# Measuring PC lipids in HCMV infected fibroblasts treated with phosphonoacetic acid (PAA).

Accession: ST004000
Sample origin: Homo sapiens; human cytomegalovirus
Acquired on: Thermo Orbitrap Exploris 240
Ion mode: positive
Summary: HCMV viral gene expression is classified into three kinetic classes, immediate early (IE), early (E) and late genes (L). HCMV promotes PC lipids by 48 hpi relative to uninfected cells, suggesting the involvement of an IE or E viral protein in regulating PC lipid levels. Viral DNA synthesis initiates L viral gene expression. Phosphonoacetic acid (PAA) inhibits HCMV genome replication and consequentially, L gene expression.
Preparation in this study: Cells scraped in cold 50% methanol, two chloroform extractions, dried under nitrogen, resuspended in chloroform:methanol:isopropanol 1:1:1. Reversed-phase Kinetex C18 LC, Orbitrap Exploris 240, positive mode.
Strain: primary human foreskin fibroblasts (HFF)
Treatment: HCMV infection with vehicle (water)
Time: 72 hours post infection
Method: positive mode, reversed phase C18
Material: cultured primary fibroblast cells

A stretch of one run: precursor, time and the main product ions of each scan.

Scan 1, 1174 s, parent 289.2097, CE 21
  65.931 (int. 13)
  88.112 (int. 100)
  99.076 (int. 14)
  202.090 (int. 21)
  278.333 (int. 13)

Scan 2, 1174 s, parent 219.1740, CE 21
  216.034 (int. 2)
  219.174 (int. 100)

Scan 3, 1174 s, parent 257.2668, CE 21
  64.029 (int. 1)
  94.919 (int. 1)
  97.941 (int. 1)
  111.933 (int. 1)
  194.010 (int. 1)
  195.012 (int. 3)
  196.005 (int. 2)
  233.202 (int. 1)
  257.267 (int. 100)

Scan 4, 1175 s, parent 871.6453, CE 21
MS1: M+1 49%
  145.169 (int. 9)
  175.015 (int. 9)
  175.972 (int. 8)
  175.984 (int. 8)
  209.201 (int. 100)
  331.988 (int. 10)
  357.146 (int. 8)
  488.794 (int. 10)
  871.657 (int. 8)

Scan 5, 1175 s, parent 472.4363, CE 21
  59.043 (int. 41)
  102.128 (int. 100)
  363.819 (int. 47)
  386.916 (int. 41)

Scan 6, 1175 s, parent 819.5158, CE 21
  90.020 (int. 92)
  131.893 (int. 83)
  182.945 (int. 88)
  192.195 (int. 80)
  357.911 (int. 82)
  583.841 (int. 90)
  621.560 (int. 100)
  682.551 (int. 97)

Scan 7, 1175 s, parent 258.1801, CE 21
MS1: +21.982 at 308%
  196.005 (int. 5)
  258.179 (int. 100)

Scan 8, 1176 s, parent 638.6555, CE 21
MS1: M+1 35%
  68.946 (int. 15)
  102.128 (int. 100)
  103.131 (int. 26)
  151.147 (int. 13)
  152.980 (int. 14)
  279.249 (int. 15)
  279.828 (int. 13)
  298.014 (int. 17)
  323.054 (int. 13)
  342.372 (int. 12)
  427.369 (int. 13)
  627.666 (int. 16)

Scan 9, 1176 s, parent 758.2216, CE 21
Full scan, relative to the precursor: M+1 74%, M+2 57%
  149.045 (int. 10)
  221.085 (int. 5)
  225.043 (int. 6)
  281.051 (int. 8)
  299.062 (int. 26)
  341.019 (int. 8)
  344.976 (int. 4)
  355.070 (int. 9)
  359.028 (int. 11)
  380.004 (int. 4)
  415.036 (int. 14)
  429.089 (int. 13)
  503.107 (int. 5)
  758.221 (int. 100)

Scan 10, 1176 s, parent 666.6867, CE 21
  97.876 (int. 5)
  102.051 (int. 5)
  102.128 (int. 100)
  104.864 (int. 5)
  123.981 (int. 5)
  178.194 (int. 5)
  178.881 (int. 5)
  190.034 (int. 5)
  377.360 (int. 5)
  439.989 (int. 5)
  600.149 (int. 5)
  610.400 (int. 6)
  627.010 (int. 5)
  666.687 (int. 21)

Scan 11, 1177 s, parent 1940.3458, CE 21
  165.689 (int. 83)
  285.930 (int. 80)
  313.804 (int. 83)
  352.230 (int. 83)
  408.683 (int. 90)
  429.132 (int. 90)
  511.806 (int. 94)
  597.958 (int. 99)
  1036.173 (int. 100)
  1316.566 (int. 89)

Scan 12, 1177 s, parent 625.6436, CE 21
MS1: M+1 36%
  88.112 (int. 100)
  89.116 (int. 18)
  146.077 (int. 11)
  220.229 (int. 12)
  253.237 (int. 13)
  265.075 (int. 13)
  295.103 (int. 14)
  513.255 (int. 25)
  569.319 (int. 17)
  625.641 (int. 25)

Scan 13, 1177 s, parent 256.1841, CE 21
  125.107 (int. 1)
  194.009 (int. 4)
  256.184 (int. 100)

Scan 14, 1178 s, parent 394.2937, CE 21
  69.966 (int. 32)
  150.027 (int. 84)
  198.198 (int. 32)
  209.117 (int. 100)
  220.260 (int. 36)
  231.733 (int. 33)
  252.199 (int. 35)
  259.839 (int. 34)

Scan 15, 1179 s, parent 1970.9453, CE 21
  151.196 (int. 58)
  169.021 (int. 61)
  201.303 (int. 54)
  202.090 (int. 100)
  214.768 (int. 60)
  218.113 (int. 61)
  449.682 (int. 55)
  549.450 (int. 79)
  591.704 (int. 63)
  792.274 (int. 68)
  815.115 (int. 74)
  1706.492 (int. 67)
  1844.765 (int. 72)

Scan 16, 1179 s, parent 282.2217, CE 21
  148.079 (int. 5)
  201.070 (int. 5)
  233.254 (int. 4)
  282.222 (int. 100)

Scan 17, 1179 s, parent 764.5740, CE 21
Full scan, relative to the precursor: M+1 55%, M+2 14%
  102.128 (int. 100)
  764.574 (int. 37)

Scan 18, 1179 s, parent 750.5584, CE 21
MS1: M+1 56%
  88.112 (int. 100)
  750.558 (int. 54)

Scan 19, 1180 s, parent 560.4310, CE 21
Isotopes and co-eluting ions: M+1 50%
  64.978 (int. 73)
  158.964 (int. 82)
  170.154 (int. 100)
  257.146 (int. 59)
  305.361 (int. 66)
  349.162 (int. 54)
  368.451 (int. 67)
  480.169 (int. 63)
  527.274 (int. 57)

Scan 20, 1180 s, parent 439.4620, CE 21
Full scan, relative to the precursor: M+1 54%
  55.222 (int. 100)
  83.580 (int. 100)
  84.381 (int. 88)
  102.607 (int. 89)
  114.826 (int. 96)
  143.989 (int. 83)
  184.388 (int. 88)
  370.491 (int. 93)
  384.254 (int. 98)
  394.639 (int. 97)

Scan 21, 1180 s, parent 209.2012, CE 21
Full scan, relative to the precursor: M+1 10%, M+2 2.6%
  149.023 (int. 4)
  167.034 (int. 1)
  209.201 (int. 100)

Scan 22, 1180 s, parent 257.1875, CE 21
  51.917 (int. 1)
  86.884 (int. 1)
  148.180 (int. 1)
  159.115 (int. 1)
  194.009 (int. 1)
  195.013 (int. 1)
  196.005 (int. 1)
  257.188 (int. 100)

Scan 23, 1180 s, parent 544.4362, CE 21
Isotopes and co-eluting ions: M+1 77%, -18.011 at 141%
  80.916 (int. 91)
  97.051 (int. 82)
  129.906 (int. 83)
  165.949 (int. 92)
  201.873 (int. 100)
  310.256 (int. 85)
  367.064 (int. 84)
  511.954 (int. 78)

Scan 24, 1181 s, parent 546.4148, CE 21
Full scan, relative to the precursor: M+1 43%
  156.138 (int. 100)
  189.197 (int. 40)
  241.764 (int. 34)
  406.963 (int. 39)
  437.397 (int. 37)
  507.314 (int. 42)

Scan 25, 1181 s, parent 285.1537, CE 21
  75.085 (int. 8)
  116.966 (int. 47)
  124.941 (int. 9)
  159.013 (int. 46)
  175.934 (int. 9)
  199.046 (int. 9)
  201.060 (int. 50)
  241.092 (int. 33)
  243.107 (int. 82)
  271.855 (int. 9)
  283.138 (int. 11)
  285.154 (int. 100)

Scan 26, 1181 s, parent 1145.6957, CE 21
  289.931 (int. 90)
  351.064 (int. 85)
  392.652 (int. 100)
  447.536 (int. 88)
  465.177 (int. 98)
  536.030 (int. 97)

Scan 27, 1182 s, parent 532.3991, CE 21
  62.963 (int. 22)
  98.057 (int. 24)
  105.081 (int. 22)
  142.123 (int. 100)
  146.053 (int. 19)
  176.145 (int. 18)
  311.685 (int. 21)
  433.493 (int. 25)
  442.408 (int. 21)

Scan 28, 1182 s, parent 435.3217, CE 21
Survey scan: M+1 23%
  78.101 (int. 33)
  309.207 (int. 34)
  352.274 (int. 44)
  435.324 (int. 100)

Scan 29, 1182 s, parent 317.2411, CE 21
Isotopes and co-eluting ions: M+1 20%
  50.834 (int. 8)
  70.307 (int. 9)
  81.243 (int. 9)
  91.223 (int. 8)
  102.128 (int. 100)
  290.700 (int. 8)

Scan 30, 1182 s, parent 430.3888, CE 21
  60.081 (int. 15)
  64.977 (int. 10)
  75.872 (int. 5)
  78.990 (int. 5)
  98.984 (int. 8)
  123.022 (int. 5)
  158.964 (int. 100)
  182.223 (int. 6)
  235.058 (int. 5)
  287.007 (int. 5)
  302.195 (int. 5)
  360.027 (int. 7)

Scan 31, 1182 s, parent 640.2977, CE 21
  73.037 (int. 14)
  85.881 (int. 10)
  102.128 (int. 100)
  103.131 (int. 16)
  115.895 (int. 11)
  158.034 (int. 11)
  195.159 (int. 11)
  201.111 (int. 12)
  211.806 (int. 14)
  387.004 (int. 12)
  566.570 (int. 15)

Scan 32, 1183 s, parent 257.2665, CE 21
  66.056 (int. 1)
  75.982 (int. 1)
  85.880 (int. 1)
  120.095 (int. 1)
  127.891 (int. 1)
  130.982 (int. 1)
  195.013 (int. 2)
  196.005 (int. 1)
  257.267 (int. 100)

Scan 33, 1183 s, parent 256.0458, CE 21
  125.108 (int. 9)
  194.009 (int. 58)
  256.046 (int. 100)

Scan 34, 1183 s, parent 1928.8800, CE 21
  150.893 (int. 77)
  168.758 (int. 75)
  168.769 (int. 97)
  290.205 (int. 95)
  330.934 (int. 92)
  375.836 (int. 86)
  728.000 (int. 90)
  899.056 (int. 100)
  929.548 (int. 94)

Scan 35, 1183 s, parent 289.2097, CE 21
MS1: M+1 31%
  67.014 (int. 8)
  81.113 (int. 8)
  88.112 (int. 100)
  93.021 (int. 8)
  111.994 (int. 8)
  122.971 (int. 7)
  126.945 (int. 10)
  213.212 (int. 8)
  242.293 (int. 9)

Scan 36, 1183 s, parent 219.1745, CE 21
  58.893 (int. 2)
  77.099 (int. 2)
  90.918 (int. 2)
  92.920 (int. 2)
  99.956 (int. 3)
  219.174 (int. 100)

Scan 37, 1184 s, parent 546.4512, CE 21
  156.139 (int. 100)
  200.031 (int. 33)
  205.997 (int. 35)
  309.271 (int. 36)
  515.839 (int. 46)

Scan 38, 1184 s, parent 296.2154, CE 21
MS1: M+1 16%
  90.977 (int. 2)
  125.107 (int. 22)
  207.186 (int. 43)
  296.216 (int. 100)

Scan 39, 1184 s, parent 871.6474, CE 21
  97.087 (int. 8)
  203.085 (int. 48)
  209.201 (int. 100)
  217.964 (int. 9)
  273.187 (int. 10)
  368.385 (int. 8)
  376.654 (int. 11)
  377.024 (int. 8)
  408.703 (int. 9)
  412.347 (int. 11)
  558.263 (int. 9)
  641.021 (int. 9)
  700.084 (int. 8)
  703.931 (int. 9)

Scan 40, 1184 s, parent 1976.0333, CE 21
  269.158 (int. 88)
  418.946 (int. 76)
  601.955 (int. 73)
  625.104 (int. 69)
  638.082 (int. 79)
  830.585 (int. 79)
  1615.783 (int. 84)
  1799.184 (int. 100)

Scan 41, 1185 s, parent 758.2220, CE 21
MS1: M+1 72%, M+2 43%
  117.147 (int. 3)
  149.045 (int. 10)
  221.085 (int. 10)
  225.042 (int. 6)
  281.052 (int. 15)
  299.061 (int. 31)
  341.018 (int. 6)
  355.070 (int. 16)
  359.028 (int. 16)
  415.035 (int. 11)
  429.088 (int. 11)
  503.107 (int. 13)
  636.353 (int. 4)
  758.222 (int. 100)

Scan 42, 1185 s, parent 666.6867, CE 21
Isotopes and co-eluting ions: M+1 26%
  102.128 (int. 100)
  118.921 (int. 4)
  301.045 (int. 5)
  565.568 (int. 10)
  666.688 (int. 19)

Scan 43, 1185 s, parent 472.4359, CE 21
  102.128 (int. 100)
  190.041 (int. 57)
  209.037 (int. 56)
  343.826 (int. 49)

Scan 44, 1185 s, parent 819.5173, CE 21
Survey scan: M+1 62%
  91.989 (int. 56)
  104.126 (int. 49)
  118.913 (int. 69)
  132.093 (int. 47)
  156.175 (int. 100)
  172.033 (int. 48)
  208.820 (int. 47)
  339.909 (int. 58)
  351.876 (int. 54)
  390.183 (int. 52)
  614.116 (int. 55)
  747.280 (int. 63)

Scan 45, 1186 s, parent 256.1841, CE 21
  125.107 (int. 1)
  194.009 (int. 4)
  256.184 (int. 100)

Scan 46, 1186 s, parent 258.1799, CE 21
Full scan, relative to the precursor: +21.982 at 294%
  196.005 (int. 8)
  258.179 (int. 100)

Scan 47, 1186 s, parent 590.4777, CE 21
  69.068 (int. 15)
  102.128 (int. 100)
  126.151 (int. 19)
  193.963 (int. 18)
  202.090 (int. 27)
  339.898 (int. 15)
  534.862 (int. 20)

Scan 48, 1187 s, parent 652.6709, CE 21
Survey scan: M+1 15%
  88.112 (int. 100)
  102.944 (int. 7)
  111.028 (int. 6)
  125.875 (int. 6)
  142.014 (int. 7)
  237.788 (int. 7)
  313.737 (int. 8)
  539.736 (int. 7)
  565.568 (int. 18)
  652.672 (int. 36)

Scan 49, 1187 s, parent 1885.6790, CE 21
  160.914 (int. 82)
  180.754 (int. 78)
  203.659 (int. 86)
  257.276 (int. 83)
  262.949 (int. 78)
  268.868 (int. 99)
  890.878 (int. 87)
  946.838 (int. 100)
  1123.709 (int. 90)
  1182.782 (int. 89)
  1835.729 (int. 100)
  1842.675 (int. 90)

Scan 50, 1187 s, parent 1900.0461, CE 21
  221.946 (int. 79)
  1153.922 (int. 100)

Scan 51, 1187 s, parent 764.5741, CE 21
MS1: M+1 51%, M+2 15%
  102.128 (int. 100)
  123.039 (int. 11)
  184.168 (int. 10)
  207.149 (int. 10)
  462.817 (int. 12)
  479.804 (int. 11)
  582.085 (int. 12)
  736.064 (int. 12)
  748.733 (int. 11)

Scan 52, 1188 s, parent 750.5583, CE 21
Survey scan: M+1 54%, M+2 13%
  88.112 (int. 100)
  750.558 (int. 58)

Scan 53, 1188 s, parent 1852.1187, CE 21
  159.679 (int. 72)
  194.733 (int. 94)
  201.070 (int. 89)
  297.988 (int. 82)
  311.246 (int. 78)
  324.804 (int. 72)
  541.671 (int. 80)
  598.729 (int. 76)
  615.447 (int. 84)
  712.343 (int. 100)

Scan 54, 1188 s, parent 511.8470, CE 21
  62.074 (int. 42)
  89.060 (int. 53)
  122.855 (int. 44)
  133.086 (int. 77)
  204.237 (int. 47)
  327.201 (int. 100)
  406.794 (int. 60)
  498.155 (int. 51)

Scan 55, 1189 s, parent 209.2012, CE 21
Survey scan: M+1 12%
  127.123 (int. 1)
  149.023 (int. 4)
  209.201 (int. 100)

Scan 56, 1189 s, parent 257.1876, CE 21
  51.990 (int. 1)
  56.936 (int. 1)
  127.993 (int. 1)
  195.012 (int. 2)
  196.005 (int. 1)
  218.785 (int. 1)
  257.188 (int. 100)

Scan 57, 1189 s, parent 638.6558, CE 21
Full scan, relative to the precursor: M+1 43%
  102.128 (int. 100)
  103.131 (int. 30)
  124.079 (int. 13)
  145.929 (int. 15)
  313.121 (int. 14)
  367.947 (int. 15)
  398.145 (int. 15)
  432.359 (int. 15)
  532.422 (int. 16)
  601.916 (int. 17)

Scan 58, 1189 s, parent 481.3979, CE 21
  142.958 (int. 5)
  169.802 (int. 5)
  200.807 (int. 6)
  318.792 (int. 19)
  326.832 (int. 5)
  363.790 (int. 100)
  381.801 (int. 36)
  422.839 (int. 74)
  440.851 (int. 12)
  459.512 (int. 6)

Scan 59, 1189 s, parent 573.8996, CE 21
  74.104 (int. 100)
  166.823 (int. 97)
  185.185 (int. 92)
  205.988 (int. 98)
  511.523 (int. 91)

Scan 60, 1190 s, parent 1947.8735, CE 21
  161.682 (int. 91)
  196.236 (int. 90)
  214.177 (int. 82)
  214.804 (int. 100)
  276.482 (int. 89)
  326.048 (int. 95)
  346.832 (int. 96)
  355.684 (int. 86)
  375.364 (int. 89)
  420.146 (int. 92)
